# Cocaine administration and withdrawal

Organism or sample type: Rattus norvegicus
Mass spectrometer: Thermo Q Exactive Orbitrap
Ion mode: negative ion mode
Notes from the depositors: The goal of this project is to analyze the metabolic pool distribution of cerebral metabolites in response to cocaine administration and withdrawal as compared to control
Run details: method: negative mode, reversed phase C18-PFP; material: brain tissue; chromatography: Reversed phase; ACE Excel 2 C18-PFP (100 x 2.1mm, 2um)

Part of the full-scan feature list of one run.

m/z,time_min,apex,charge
489.8,1.44,1.2e4,-
477.1,1.44,7.0e3,1
290.1,1.45,1.6e4,1
160.1,1.45,1.2e4,-
422.2,1.45,8.1e3,-
622.3,1.45,7.8e3,-
762.3,1.45,6.8e3,-
201.1,1.45,5.7e3,-
454.2,1.45,1.2e4,1
400.2,1.45,9.0e3,1
768.9,1.45,7.9e3,-
317.2,1.45,7.6e3,-
490.5,1.45,6.1e3,-
236.1,1.46,2.5e4,1
224.1,1.46,1.3e4,-
484.0,1.46,1.0e4,1
272.2,1.46,1.0e4,-
355.2,1.46,7.2e3,-
495.9,1.46,7.0e3,-
471.9,1.46,6.4e3,-
118.0,1.46,5.8e3,-
243.1,1.47,3.3e4,1
495.0,1.47,1.3e4,-
453.2,1.47,1.2e4,-
506.2,1.47,1.0e4,1
394.2,1.47,7.4e3,-
494.3,1.47,7.3e3,-
992.5,1.47,6.0e3,-
167.1,1.48,2.9e4,1
440.2,1.48,1.4e4,1
166.0,1.48,5.6e3,-
221.1,1.48,2.4e4,-
465.2,1.48,1.8e4,1
219.1,1.48,1.2e4,-
541.0,1.48,9.7e3,-
647.1,1.48,8.3e3,1
768.0,1.48,7.5e3,-
324.1,1.49,2.4e4,1
350.1,1.49,1.9e4,1
650.0,1.49,1.1e4,1
